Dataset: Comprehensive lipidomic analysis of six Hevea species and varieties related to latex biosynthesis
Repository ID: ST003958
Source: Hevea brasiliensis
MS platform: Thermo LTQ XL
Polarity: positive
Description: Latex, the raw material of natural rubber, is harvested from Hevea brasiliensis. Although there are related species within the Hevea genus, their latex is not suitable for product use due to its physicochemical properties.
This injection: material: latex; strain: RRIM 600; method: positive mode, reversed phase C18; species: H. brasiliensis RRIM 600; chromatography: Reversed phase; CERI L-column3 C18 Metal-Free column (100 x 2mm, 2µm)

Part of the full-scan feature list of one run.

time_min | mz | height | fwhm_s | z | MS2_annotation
27.82 | 685.6 | 1.5e4 | 44 | - |
27.82 | 1586.5 | 1.2e4 | 16 | - |
27.89 | 902.8 | 2.6e5 | 16 | 1 | TG 54:3, C57H104O6 [M+NH4]+
27.89 | 930.8 | 1.1e5 | 16 | 1 |
27.89 | 1159.0 | 3.4e4 | 12 | 1 |
27.89 | 603.5 | 3.2e4 | 20 | 1 |
27.89 | 1587.5 | 2.0e4 | 16 | 1 |
27.89 | 916.8 | 9.2e3 | 28 | - |
27.89 | 1188.0 | 8.6e3 | 16 | - |
27.96 | 1491.2 | 3.6e4 | 20 | 1 |
27.96 | 838.8 | 1.9e4 | 52 | 1 |
27.96 | 1465.1 | 9.8e3 | 16 | - |
27.96 | 1519.2 | 8.3e3 | 36 | - |
28.02 | 1496.1 | 1.6e4 | 20 | 1 |
28.02 | 1259.6 | 1.2e4 | 161 | - |
28.02 | 864.8 | 7.8e3 | 48 | - |
28.09 | 1510.0 | 7.5e3 | 28 | - |
28.16 | 922.8 | 3.4e4 | 16 | 1 |
28.22 | 904.8 | 1.1e5 | 16 | 1 | TG 54:2, C57H106O6 [M+NH4]+
28.22 | 878.8 | 6.8e4 | 16 | 1 | TG 52:1, C55H104O6 [M+NH4]+
28.22 | 932.9 | 5.3e4 | 16 | - |
28.22 | 1493.2 | 3.4e4 | 32 | 1 |
28.22 | 852.8 | 3.2e4 | 20 | 1 |
28.22 | 605.5 | 1.9e4 | 16 | - |
28.22 | 1498.1 | 9.8e3 | 28 | - |
28.22 | 1467.2 | 9.0e3 | 32 | 1 |
28.29 | 934.9 | 1.3e4 | 24 | - |
28.36 | 1227.1 | 5.4e4 | 12 | 1 |
28.36 | 1255.1 | 2.2e4 | 12 | 1 |
28.36 | 866.8 | 7.9e3 | 48 | 1 |
28.36 | 221.1 | 7.1e3 | 69 | - |
28.43 | 791.2 | 3.6e4 | 421 | - |
28.43 | 1257.1 | 2.1e4 | 24 | 1 |
28.43 | 341.1 | 7.6e3 | 96 | - |
28.43 | 664.5 | 7.0e3 | 150 | - |
28.56 | 950.8 | 9.3e4 | 16 | 1 |
28.56 | 978.9 | 4.4e4 | 16 | 1 |
28.56 | 906.8 | 4.2e4 | 16 | 1 | TG 54:1, C57H108O6 [M+NH4]+
28.56 | 880.8 | 2.4e4 | 20 | 1 |
28.56 | 935.9 | 1.8e4 | 12 | - |
28.56 | 1125.0 | 8.0e3 | 36 | 1 |
28.69 | 807.2 | 2.4e4 | 142 | - |
28.69 | 685.6 | 1.2e4 | 61 | - |
28.69 | 1260.4 | 9.2e3 | 20 | - |
28.69 | 209.1 | 8.5e3 | 49 | - |
28.69 | 299.1 | 7.3e3 | 339 | - |
28.76 | 1295.1 | 7.4e4 | 16 | 1 |
28.76 | 715.2 | 2.7e4 | 380 | - |
28.76 | 1323.2 | 1.9e4 | 20 | - |
28.76 | 1297.9 | 1.2e4 | 20 | 1 |
28.76 | 349.2 | 7.8e3 | 145 | - |
28.83 | 1325.2 | 2.1e4 | 16 | 1 |
28.83 | 762.3 | 1.2e4 | 182 | - |
28.83 | 1005.3 | 9.9e3 | 230 | - |
28.83 | 503.1 | 7.6e3 | 101 | - |
28.90 | 908.9 | 1.6e4 | 36 | 1 |
28.90 | 1434.9 | 7.1e3 | 24 | - |
28.97 | 884.3 | 1.9e4 | 258 | - |
28.97 | 1273.4 | 1.8e4 | 12 | - |
28.97 | 663.5 | 1.4e4 | 210 | - |
28.97 | 1470.9 | 1.3e4 | 24 | 1 |
28.97 | 1273.9 | 1.1e4 | 16 | - |
28.97 | 922.9 | 1.0e4 | 20 | - |
28.97 | 281.1 | 8.4e3 | 24 | - |
28.97 | 698.2 | 7.5e3 | 89 | - |
28.97 | 331.2 | 7.2e3 | 218 | - |
29.03 | 1409.4 | 1.9e4 | 16 | - |
29.03 | 1258.6 | 1.6e4 | 362 | - |
29.03 | 371.1 | 1.3e4 | 181 | - |
29.03 | 1472.4 | 1.3e4 | 20 | - |
29.03 | 1507.9 | 1.2e4 | 44 | - |
29.03 | 1309.4 | 9.8e3 | 32 | - |
29.03 | 223.1 | 9.2e3 | 173 | - |
29.03 | 341.1 | 8.0e3 | 45 | - |
29.10 | 1363.2 | 7.1e4 | 16 | 1 |
29.10 | 1101.0 | 2.4e4 | 16 | 1 |
29.10 | 1384.9 | 2.2e4 | 24 | - |
29.10 | 1391.2 | 2.0e4 | 12 | - |
29.10 | 1545.4 | 1.8e4 | 37 | - |
29.10 | 1347.4 | 1.6e4 | 16 | - |
29.10 | 1346.9 | 1.5e4 | 16 | 1 |
29.10 | 1544.9 | 1.4e4 | 24 | - |
29.10 | 1507.5 | 1.1e4 | 48 | 1 |
29.17 | 1006.9 | 5.5e4 | 20 | 1 |
29.17 | 1520.4 | 2.6e4 | 16 | - |
29.17 | 1393.2 | 2.5e4 | 16 | 1 |
29.17 | 1483.4 | 2.3e4 | 16 | - |
29.17 | 792.2 | 2.3e4 | 413 | 1 |
29.17 | 1421.9 | 2.1e4 | 32 | - |
29.17 | 1482.9 | 1.8e4 | 16 | - |
29.17 | 1033.9 | 1.7e4 | 24 | - |
29.17 | 936.9 | 1.5e4 | 32 | 1 |
29.17 | 1583.5 | 1.4e4 | 20 | 1 |
29.17 | 1011.5 | 1.3e4 | 206 | - |
29.17 | 1583.0 | 1.3e4 | 24 | - |
29.17 | 595.2 | 1.3e4 | 234 | - |
29.17 | 1385.4 | 1.2e4 | 16 | 1 |
29.17 | 1284.4 | 7.0e3 | 20 | - |
29.17 | 1585.0 | 6.8e3 | 24 | - |
29.17 | 359.0 | 6.7e3 | 230 | - |
